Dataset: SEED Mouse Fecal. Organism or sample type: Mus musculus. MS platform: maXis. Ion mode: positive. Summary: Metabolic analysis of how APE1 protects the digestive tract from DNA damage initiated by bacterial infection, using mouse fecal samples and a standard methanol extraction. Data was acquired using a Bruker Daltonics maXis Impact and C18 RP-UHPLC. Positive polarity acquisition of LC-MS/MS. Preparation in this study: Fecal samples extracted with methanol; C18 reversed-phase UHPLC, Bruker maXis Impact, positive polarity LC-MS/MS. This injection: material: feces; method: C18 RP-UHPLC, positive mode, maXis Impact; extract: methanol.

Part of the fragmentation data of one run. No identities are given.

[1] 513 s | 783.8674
117.090 (3), 123.043 (3), 137.056 (3), 179.067 (2), 193.082 (2), 195.098 (3), 197.079 (4), 226.949 (2), 237.106 (3), 335.186 (2), 347.168 (3), 378.912 (2), 438.287 (3), 780.261 (2), 780.515 (5), 780.764 (3), 781.531 (6), 783.868 (100)

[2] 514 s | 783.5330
117.090 (5), 123.040 (6), 137.057 (3), 174.953 (3), 181.082 (5), 195.099 (2), 211.096 (3), 237.109 (3), 251.126 (3), 329.156 (2), 339.180 (3), 737.502 (2), 780.262 (2), 780.509 (8), 781.031 (3), 781.413 (3), 781.517 (4), 783.535 (100)

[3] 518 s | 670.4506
117.090 (2), 123.040 (4), 137.057 (4), 181.078 (3), 193.083 (2), 195.098 (2), 197.077 (4), 209.073 (2), 226.947 (2), 235.129 (2), 237.112 (2), 253.101 (3), 255.116 (2), 267.118 (2), 293.133 (2), 311.135 (2), 329.152 (2), 670.452 (100)

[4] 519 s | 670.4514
123.041 (6), 137.057 (6), 179.099 (2), 181.083 (6), 183.061 (2), 193.082 (3), 195.097 (2), 197.076 (2), 200.950 (4), 211.094 (3), 237.108 (3), 271.114 (3), 307.152 (2), 311.146 (3), 329.159 (3), 354.078 (2), 668.018 (2), 670.452 (100)

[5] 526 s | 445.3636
121.101 (3), 123.040 (7), 138.065 (3), 140.065 (3), 165.087 (4), 181.082 (5), 197.077 (7), 209.071 (4), 221.112 (4), 225.071 (6), 235.127 (4), 239.085 (3), 255.116 (6), 443.228 (4), 443.347 (11), 445.362 (100)

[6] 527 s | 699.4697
117.091 (2), 123.040 (4), 133.081 (3), 137.057 (2), 181.082 (2), 193.084 (2), 211.093 (2), 226.950 (3), 237.109 (2), 267.115 (2), 269.134 (2), 674.098 (4), 696.425 (2), 697.181 (3), 697.324 (2), 697.441 (6), 697.949 (2), 699.471 (100)

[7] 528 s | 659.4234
123.041 (11), 123.077 (6), 137.058 (9), 181.080 (9), 195.099 (10), 197.076 (10), 209.079 (7), 211.089 (6), 255.114 (6), 267.117 (9), 320.856 (6), 380.245 (8), 641.175 (8), 641.677 (6), 657.070 (8), 657.377 (13), 657.505 (8), 659.423 (100)

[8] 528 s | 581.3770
97.063 (6), 121.060 (13), 123.041 (13), 181.081 (17), 184.888 (7), 191.068 (6), 193.084 (10), 197.075 (8), 209.075 (9), 237.107 (8), 255.122 (9), 295.113 (8), 295.160 (6), 299.138 (100), 300.138 (9), 357.151 (6), 579.304 (6), 581.376 (51)

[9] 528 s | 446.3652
121.102 (14), 123.042 (50), 165.088 (11), 181.081 (13), 183.063 (18), 184.889 (15), 196.100 (11), 197.073 (12), 209.074 (14), 223.089 (30), 233.077 (12), 275.158 (12), 279.109 (12), 443.344 (18), 446.367 (100)

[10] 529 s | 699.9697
123.040 (3), 133.084 (3), 137.056 (2), 181.081 (2), 209.078 (3), 211.096 (3), 223.094 (2), 226.950 (4), 295.153 (2), 383.171 (2), 395.200 (2), 674.106 (3), 674.772 (3), 697.362 (2), 697.447 (3), 698.109 (6), 698.447 (6), 699.971 (100)

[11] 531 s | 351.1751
99.061 (4), 177.092 (5), 179.066 (6), 181.085 (4), 193.084 (5), 195.095 (5), 221.113 (8), 235.125 (8), 237.109 (6), 261.178 (6), 279.150 (5), 291.127 (4), 291.149 (6), 293.132 (10), 293.169 (6), 349.181 (100), 351.176 (11)

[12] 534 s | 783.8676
123.041 (3), 137.057 (2), 195.094 (2), 209.075 (2), 237.106 (2), 251.122 (2), 378.912 (2), 409.265 (1), 767.490 (2), 769.256 (1), 780.266 (2), 780.515 (5), 780.762 (5), 780.841 (2), 781.014 (1), 781.243 (2), 781.502 (2), 783.866 (100)

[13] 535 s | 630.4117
123.040 (27), 137.058 (15), 179.066 (13), 181.082 (14), 195.096 (13), 197.077 (20), 223.095 (14), 255.118 (13), 285.007 (19), 299.059 (19), 311.144 (20), 325.157 (14), 329.152 (14), 355.067 (33), 356.068 (14), 627.394 (13), 627.461 (23), 630.415 (100)

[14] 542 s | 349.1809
123.080 (4), 181.086 (7), 235.094 (5), 291.114 (3), 291.153 (8), 293.132 (11), 347.174 (5), 349.180 (100)

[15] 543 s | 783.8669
184.884 (1), 226.949 (1), 237.107 (1), 242.936 (1), 310.924 (1), 769.002 (1), 769.260 (3), 769.499 (2), 780.024 (3), 780.176 (1), 780.259 (4), 780.516 (8), 780.761 (4), 780.829 (2), 781.020 (2), 781.160 (1), 781.513 (2), 783.866 (100)

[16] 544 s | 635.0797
123.040 (6), 158.961 (4), 181.079 (3), 197.076 (3), 209.073 (3), 226.876 (4), 226.947 (7), 267.118 (3), 294.859 (7), 329.158 (3), 389.239 (3), 631.896 (3), 632.148 (3), 632.397 (3), 633.141 (7), 633.354 (4), 633.456 (7), 635.078 (100)

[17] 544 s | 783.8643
123.039 (2), 181.082 (1), 200.951 (2), 237.110 (1), 310.929 (1), 409.264 (1), 467.303 (1), 769.255 (2), 769.513 (2), 780.025 (7), 780.262 (4), 780.517 (13), 780.764 (4), 780.828 (1), 781.033 (3), 781.151 (2), 781.504 (3), 783.865 (100)

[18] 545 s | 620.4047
123.041 (7), 289.942 (5), 311.944 (5), 329.954 (6), 331.949 (15), 351.953 (11), 393.966 (23), 395.963 (6), 413.973 (15), 415.969 (16), 455.984 (23), 457.977 (6), 475.988 (20), 477.986 (44), 540.001 (100), 541.007 (8), 558.013 (39), 620.404 (73)

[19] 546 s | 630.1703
123.040 (24), 158.961 (8), 181.082 (26), 184.884 (8), 193.080 (10), 195.096 (19), 197.076 (17), 226.950 (8), 237.108 (9), 325.160 (8), 369.182 (10), 605.394 (16), 605.728 (15), 606.064 (14), 627.317 (9), 627.462 (9), 628.448 (12), 630.169 (100)

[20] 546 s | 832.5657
87.044 (2), 221.115 (1), 237.108 (2), 251.124 (1), 295.153 (1), 329.158 (2), 783.523 (2), 783.865 (3), 784.200 (2), 802.025 (1), 806.187 (2), 806.530 (1), 829.130 (1), 829.487 (1), 829.592 (2), 829.874 (1), 830.560 (2), 832.563 (100)

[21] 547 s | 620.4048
123.040 (7), 267.937 (5), 269.934 (5), 289.942 (6), 290.925 (8), 331.952 (18), 351.956 (11), 353.950 (5), 393.967 (18), 413.972 (14), 415.967 (9), 455.984 (19), 475.989 (15), 477.986 (35), 540.000 (100), 541.006 (11), 558.008 (27), 620.403 (57)

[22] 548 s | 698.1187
117.088 (4), 123.039 (7), 137.054 (3), 179.103 (4), 181.082 (4), 193.080 (5), 197.073 (4), 226.947 (3), 307.146 (3), 309.160 (5), 329.156 (3), 677.695 (9), 677.947 (7), 678.195 (4), 678.450 (3), 695.431 (4), 696.427 (3), 698.118 (100)

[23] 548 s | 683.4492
123.041 (5), 137.056 (5), 175.129 (2), 181.078 (4), 193.079 (3), 195.096 (2), 197.077 (5), 211.091 (2), 223.091 (4), 235.124 (4), 251.122 (3), 323.142 (3), 363.204 (2), 379.205 (2), 666.937 (3), 680.760 (2), 681.439 (4), 683.441 (100)

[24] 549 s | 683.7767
117.090 (3), 123.039 (5), 137.056 (3), 181.081 (5), 193.082 (4), 197.075 (5), 209.075 (2), 255.116 (2), 311.140 (2), 326.167 (2), 329.164 (2), 337.157 (2), 367.169 (2), 666.436 (3), 666.691 (5), 667.197 (3), 681.420 (3), 683.776 (100)

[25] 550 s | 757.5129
89.059 (1), 123.040 (2), 133.083 (1), 137.054 (1), 181.080 (1), 197.074 (1), 211.090 (1), 226.947 (1), 255.116 (1), 283.110 (1), 295.144 (1), 722.232 (1), 754.503 (1), 754.984 (1), 755.245 (1), 755.412 (1), 755.484 (1), 757.512 (100)

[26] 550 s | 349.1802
193.085 (4), 233.108 (3), 237.105 (4), 291.154 (8), 293.132 (12), 347.205 (5), 347.255 (4), 349.179 (100)

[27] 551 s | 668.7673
90.977 (3), 117.089 (5), 123.040 (7), 158.961 (3), 181.082 (4), 200.948 (5), 209.075 (4), 223.092 (4), 226.949 (6), 311.293 (4), 369.180 (3), 652.431 (3), 665.485 (3), 666.439 (24), 666.691 (46), 666.946 (30), 667.194 (22), 668.766 (100)

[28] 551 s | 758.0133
123.039 (2), 137.056 (2), 158.963 (1), 193.081 (1), 195.104 (1), 226.950 (2), 251.117 (1), 365.188 (1), 385.175 (1), 721.479 (2), 732.143 (1), 732.481 (1), 755.228 (1), 755.298 (1), 755.486 (2), 755.584 (1), 756.504 (12), 758.011 (100)

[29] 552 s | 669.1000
123.040 (6), 181.079 (3), 193.082 (3), 197.080 (2), 209.074 (3), 221.117 (2), 223.093 (4), 255.113 (2), 295.145 (3), 307.147 (2), 351.173 (3), 666.442 (17), 666.689 (30), 666.940 (21), 667.191 (13), 667.353 (2), 667.442 (10), 669.099 (100)

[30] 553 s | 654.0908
123.041 (4), 137.054 (2), 177.085 (3), 181.081 (4), 193.083 (2), 195.097 (4), 197.076 (3), 209.075 (2), 221.112 (2), 329.153 (2), 349.192 (3), 635.661 (3), 641.177 (3), 651.419 (4), 651.929 (12), 652.184 (15), 652.427 (12), 654.090 (100)

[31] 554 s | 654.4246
123.040 (6), 137.053 (3), 165.051 (3), 181.080 (5), 195.097 (3), 197.073 (2), 251.121 (2), 267.117 (3), 281.132 (3), 295.151 (3), 323.141 (3), 369.182 (3), 651.409 (2), 651.932 (10), 652.180 (16), 652.429 (7), 652.681 (10), 654.425 (100)

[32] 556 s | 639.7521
123.039 (4), 181.078 (3), 193.083 (2), 195.098 (3), 197.076 (2), 200.949 (4), 209.072 (4), 223.092 (3), 237.105 (4), 255.115 (2), 283.261 (4), 293.130 (2), 311.292 (4), 329.158 (2), 353.152 (2), 637.382 (2), 638.198 (2), 639.749 (100)

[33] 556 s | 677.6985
123.039 (8), 137.055 (5), 158.962 (3), 181.080 (5), 195.097 (4), 197.074 (5), 200.949 (16), 226.947 (3), 253.137 (4), 336.921 (4), 654.091 (14), 654.424 (12), 654.757 (5), 655.107 (3), 674.491 (3), 675.475 (4), 676.023 (4), 677.695 (100)

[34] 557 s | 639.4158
123.039 (8), 125.021 (3), 137.052 (4), 179.063 (3), 181.079 (3), 197.078 (6), 200.950 (3), 209.074 (4), 221.112 (5), 223.092 (3), 235.130 (3), 237.106 (3), 283.259 (5), 311.288 (4), 323.141 (3), 635.890 (3), 637.390 (3), 639.414 (100)

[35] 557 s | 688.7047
123.040 (3), 137.056 (5), 140.067 (3), 179.102 (3), 183.059 (3), 197.075 (4), 211.090 (4), 237.108 (3), 251.121 (3), 253.102 (3), 255.115 (3), 295.149 (3), 349.189 (3), 677.435 (4), 685.426 (8), 685.750 (5), 686.440 (6), 688.702 (100)

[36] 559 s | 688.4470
123.041 (2), 137.053 (1), 181.080 (2), 197.074 (3), 209.075 (2), 226.949 (1), 237.109 (3), 253.103 (1), 255.117 (2), 369.181 (2), 385.179 (1), 677.442 (1), 685.352 (2), 685.426 (2), 685.493 (1), 686.426 (2), 686.929 (2), 688.447 (100)

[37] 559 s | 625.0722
393.964 (3), 455.980 (2), 475.986 (3), 477.983 (5), 539.998 (12), 558.011 (4), 622.021 (100), 623.023 (18), 625.072 (10)

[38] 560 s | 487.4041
123.040 (10), 137.054 (5), 181.081 (3), 184.886 (2), 195.096 (3), 197.073 (2), 197.109 (2), 209.072 (5), 221.114 (2), 223.087 (4), 237.139 (2), 239.084 (2), 253.135 (2), 267.113 (3), 284.802 (3), 485.258 (3), 485.387 (15), 487.404 (100)

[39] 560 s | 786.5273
123.041 (1), 310.923 (1), 766.159 (3), 766.482 (2), 766.825 (1), 769.245 (1), 769.500 (1), 783.524 (31), 783.860 (44), 784.102 (1), 784.193 (31), 784.285 (2), 784.529 (20), 784.864 (7), 786.527 (100)

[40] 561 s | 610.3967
123.039 (10), 137.055 (7), 181.081 (8), 191.065 (6), 193.079 (6), 195.095 (7), 197.073 (11), 200.948 (52), 209.074 (8), 226.947 (6), 237.104 (5), 251.123 (6), 336.924 (6), 607.900 (17), 608.150 (24), 608.406 (16), 608.648 (11), 610.397 (100)

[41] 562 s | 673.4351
117.088 (2), 123.038 (3), 137.053 (2), 164.077 (2), 181.080 (2), 195.094 (3), 197.075 (3), 200.948 (7), 211.089 (2), 223.090 (2), 253.098 (2), 336.921 (2), 655.681 (2), 670.449 (2), 670.937 (3), 671.505 (2), 671.918 (3), 673.435 (100)

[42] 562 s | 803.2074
123.039 (2), 158.960 (1), 184.068 (1), 197.074 (1), 226.947 (1), 780.832 (3), 781.166 (4), 781.504 (4), 781.835 (2), 783.523 (4), 783.860 (3), 784.196 (2), 784.526 (1), 799.526 (1), 801.379 (1), 801.497 (1), 801.692 (1), 803.206 (100)

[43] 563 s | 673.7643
123.038 (3), 181.079 (3), 195.094 (2), 197.071 (3), 200.946 (8), 209.074 (2), 255.113 (2), 359.214 (2), 374.215 (2), 438.273 (2), 655.426 (4), 655.681 (3), 655.932 (3), 670.439 (3), 671.325 (2), 671.499 (2), 672.171 (3), 673.764 (100)

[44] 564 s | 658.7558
123.037 (3), 137.054 (3), 181.077 (2), 197.073 (3), 209.072 (4), 221.112 (3), 237.104 (4), 252.868 (5), 255.119 (3), 320.858 (3), 639.391 (2), 641.163 (2), 655.424 (13), 655.679 (24), 655.928 (17), 656.178 (9), 656.425 (5), 658.755 (100)

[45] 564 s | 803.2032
123.038 (2), 193.078 (1), 195.093 (1), 200.949 (1), 385.169 (1), 751.475 (1), 780.828 (1), 781.160 (2), 781.502 (1), 783.521 (3), 783.853 (3), 784.182 (1), 784.523 (1), 799.535 (1), 800.505 (1), 801.400 (1), 801.498 (1), 803.200 (100)

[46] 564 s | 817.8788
123.038 (2), 165.046 (1), 237.105 (1), 766.153 (1), 786.527 (1), 795.517 (1), 795.847 (1), 796.174 (1), 804.687 (1), 814.522 (1), 814.836 (1), 815.163 (1), 815.239 (1), 815.370 (1), 815.545 (10), 816.043 (10), 816.176 (2), 817.877 (100)

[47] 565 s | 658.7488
123.037 (3), 137.051 (2), 181.077 (4), 184.882 (2), 193.075 (2), 195.094 (2), 209.069 (2), 237.100 (3), 252.869 (2), 255.111 (2), 311.136 (2), 655.417 (9), 655.671 (17), 655.922 (14), 656.171 (11), 656.426 (6), 656.673 (2), 658.750 (100)

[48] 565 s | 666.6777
123.037 (5), 137.052 (4), 181.079 (7), 193.077 (5), 197.071 (7), 226.944 (6), 237.098 (6), 311.284 (6), 321.119 (4), 329.143 (4), 644.075 (16), 644.408 (19), 644.743 (11), 645.082 (4), 649.900 (5), 650.400 (6), 663.420 (4), 666.677 (100)

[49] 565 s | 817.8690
123.039 (1), 137.053 (1), 197.070 (1), 211.084 (1), 253.097 (1), 447.282 (1), 780.253 (1), 787.015 (1), 814.154 (1), 814.530 (2), 814.835 (1), 815.178 (2), 815.534 (20), 815.661 (1), 816.037 (18), 816.163 (1), 816.324 (1), 817.869 (100)

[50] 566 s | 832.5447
123.036 (1), 181.079 (2), 195.092 (1), 197.071 (2), 226.944 (3), 255.112 (1), 329.141 (1), 783.844 (1), 817.010 (1), 817.276 (1), 828.524 (1), 829.012 (1), 829.520 (8), 829.856 (10), 830.188 (8), 830.521 (5), 830.856 (2), 832.546 (100)

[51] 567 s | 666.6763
123.037 (11), 181.076 (4), 193.076 (4), 195.091 (3), 200.945 (4), 209.073 (3), 223.085 (3), 226.945 (5), 255.112 (3), 295.144 (3), 644.073 (21), 644.407 (23), 644.743 (10), 645.075 (6), 649.901 (3), 650.400 (3), 663.428 (4), 666.675 (100)

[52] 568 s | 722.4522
123.037 (3), 137.052 (3), 181.076 (2), 197.070 (2), 200.944 (2), 211.088 (2), 252.865 (2), 267.112 (2), 677.681 (2), 688.437 (2), 688.940 (3), 710.700 (2), 710.948 (2), 719.441 (3), 719.938 (2), 720.757 (2), 720.936 (2), 722.454 (100)

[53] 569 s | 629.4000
123.037 (6), 137.055 (3), 179.100 (1), 181.075 (3), 195.093 (3), 197.074 (2), 209.070 (1), 226.943 (2), 237.103 (3), 255.112 (2), 267.111 (2), 293.125 (2), 311.138 (2), 329.150 (3), 627.298 (3), 627.474 (2), 627.884 (9), 629.399 (100)

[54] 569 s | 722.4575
123.038 (3), 137.055 (2), 177.109 (2), 181.078 (2), 195.096 (2), 197.071 (2), 237.100 (2), 677.435 (2), 677.683 (2), 688.436 (2), 688.695 (3), 688.941 (5), 689.185 (2), 710.958 (2), 719.829 (2), 719.937 (2), 720.535 (2), 722.457 (100)

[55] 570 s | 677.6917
123.039 (5), 137.055 (4), 197.075 (3), 200.948 (15), 226.946 (2), 237.105 (2), 253.096 (2), 325.153 (2), 336.918 (5), 629.738 (2), 674.093 (3), 675.412 (6), 675.497 (2), 675.544 (3), 675.625 (2), 675.752 (2), 676.089 (3), 677.690 (100)

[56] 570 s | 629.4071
123.039 (4), 137.053 (3), 181.079 (4), 193.079 (2), 195.091 (4), 197.075 (2), 209.074 (3), 226.944 (2), 235.126 (4), 237.103 (3), 255.111 (2), 265.099 (2), 295.147 (3), 323.140 (2), 627.316 (4), 627.475 (2), 627.899 (6), 629.406 (100)

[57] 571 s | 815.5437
123.039 (1), 177.113 (1), 496.315 (1), 795.510 (1), 812.869 (1), 813.362 (1), 813.487 (1), 813.536 (1), 813.650 (1), 815.543 (100)

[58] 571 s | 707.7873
123.037 (2), 181.078 (2), 200.947 (3), 237.104 (2), 666.684 (2), 677.443 (2), 677.686 (2), 677.939 (2), 688.446 (7), 688.700 (11), 688.947 (9), 689.197 (7), 689.444 (3), 705.354 (2), 705.454 (2), 705.506 (2), 706.109 (2), 707.787 (100)

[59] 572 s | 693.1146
123.039 (3), 209.075 (2), 226.947 (4), 255.115 (2), 329.151 (2), 675.674 (2), 677.445 (9), 677.694 (13), 677.947 (12), 678.196 (6), 678.441 (2), 689.456 (6), 689.702 (3), 689.957 (2), 690.221 (2), 690.430 (3), 691.452 (2), 693.115 (100)

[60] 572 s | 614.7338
123.038 (13), 137.053 (4), 181.083 (6), 193.080 (4), 195.094 (4), 197.074 (5), 209.075 (4), 237.107 (7), 253.099 (4), 255.117 (5), 267.115 (3), 295.147 (4), 311.142 (3), 329.150 (6), 611.401 (8), 611.903 (4), 612.405 (5), 614.733 (100)

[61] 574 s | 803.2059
117.088 (1), 467.305 (1), 756.488 (1), 783.520 (1), 783.861 (1), 785.507 (1), 785.839 (1), 786.173 (1), 795.536 (1), 800.177 (5), 800.515 (7), 800.848 (5), 801.022 (1), 801.179 (3), 801.391 (1), 801.520 (2), 801.643 (1), 803.206 (100)

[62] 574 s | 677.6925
123.039 (4), 179.064 (2), 197.073 (2), 200.948 (11), 211.089 (2), 226.948 (2), 329.150 (3), 336.920 (3), 664.915 (3), 666.689 (2), 674.538 (2), 675.421 (8), 675.532 (2), 675.674 (10), 675.829 (3), 675.926 (9), 676.181 (3), 677.693 (100)

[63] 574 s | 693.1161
123.038 (3), 181.079 (3), 211.089 (2), 226.943 (2), 655.926 (2), 675.675 (2), 677.442 (9), 677.693 (12), 677.943 (8), 678.195 (6), 678.446 (2), 689.454 (3), 689.700 (4), 689.951 (2), 690.425 (2), 690.634 (2), 691.473 (2), 693.114 (100)

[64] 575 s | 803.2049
123.039 (1), 226.946 (1), 756.150 (1), 756.488 (1), 783.517 (1), 785.498 (1), 785.837 (1), 800.177 (3), 800.514 (6), 800.846 (3), 801.030 (1), 801.181 (2), 801.397 (1), 801.514 (1), 803.205 (100)

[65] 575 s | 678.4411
123.039 (3), 197.074 (1), 200.947 (9), 255.115 (1), 336.922 (2), 664.419 (1), 666.434 (2), 666.686 (5), 666.934 (3), 667.187 (1), 675.420 (2), 675.516 (2), 675.678 (4), 675.919 (3), 676.174 (2), 676.425 (2), 676.510 (2), 678.439 (100)

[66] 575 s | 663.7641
123.039 (3), 137.055 (2), 163.069 (1), 179.064 (1), 181.078 (2), 195.096 (1), 209.074 (2), 226.946 (2), 252.870 (2), 320.851 (2), 380.237 (1), 409.261 (1), 496.324 (1), 525.344 (1), 644.415 (1), 644.676 (2), 661.515 (2), 663.763 (100)

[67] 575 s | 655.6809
123.038 (9), 137.055 (4), 181.080 (3), 223.090 (3), 226.949 (3), 237.107 (5), 253.097 (3), 255.115 (3), 295.145 (3), 438.277 (3), 642.649 (3), 652.678 (3), 653.411 (18), 653.659 (17), 653.913 (17), 654.076 (4), 654.164 (8), 655.680 (100)

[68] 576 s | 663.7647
123.038 (3), 137.054 (2), 158.961 (2), 181.080 (1), 184.886 (1), 193.080 (1), 195.095 (2), 226.946 (2), 235.123 (1), 252.872 (1), 295.144 (2), 438.280 (2), 439.265 (1), 644.673 (1), 661.327 (1), 661.428 (2), 661.521 (2), 663.764 (100)

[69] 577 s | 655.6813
123.040 (8), 137.053 (4), 181.080 (4), 209.073 (4), 237.107 (5), 309.159 (3), 313.156 (3), 329.155 (3), 389.240 (3), 634.071 (4), 634.420 (3), 642.401 (3), 642.905 (4), 653.409 (13), 653.659 (22), 653.911 (17), 654.161 (12), 655.680 (100)

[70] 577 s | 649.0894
123.040 (3), 137.054 (4), 179.063 (2), 181.080 (3), 195.095 (2), 197.074 (3), 235.123 (2), 251.119 (2), 293.130 (2), 329.152 (3), 630.420 (2), 631.646 (2), 631.896 (2), 645.445 (2), 646.528 (2), 647.412 (3), 647.509 (3), 649.088 (100)

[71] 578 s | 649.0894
123.039 (5), 137.054 (2), 163.073 (1), 181.079 (2), 197.073 (1), 209.073 (1), 237.105 (2), 255.111 (1), 293.128 (1), 329.150 (2), 587.491 (1), 629.908 (1), 630.161 (1), 631.405 (1), 631.649 (3), 631.897 (2), 647.440 (2), 649.089 (100)

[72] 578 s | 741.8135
123.038 (3), 137.054 (3), 181.079 (2), 197.074 (2), 200.947 (5), 237.106 (2), 336.920 (2), 724.972 (7), 725.222 (11), 725.475 (10), 725.725 (8), 725.975 (4), 738.493 (2), 739.446 (2), 740.133 (2), 740.206 (2), 740.260 (2), 741.811 (100)

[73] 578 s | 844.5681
181.079 (1), 200.946 (1), 802.870 (3), 803.204 (3), 803.533 (2), 803.861 (1), 817.881 (4), 818.216 (6), 818.548 (4), 818.875 (2), 819.209 (1), 819.521 (1), 819.863 (2), 820.196 (2), 820.525 (1), 828.028 (1), 841.420 (1), 844.566 (100)

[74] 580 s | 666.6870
123.040 (4), 137.053 (3), 181.080 (2), 197.075 (2), 200.949 (2), 209.073 (2), 255.117 (3), 648.753 (6), 649.090 (8), 649.423 (3), 663.428 (58), 663.763 (83), 664.098 (53), 664.429 (27), 664.673 (3), 664.770 (10), 664.912 (2), 666.686 (100)
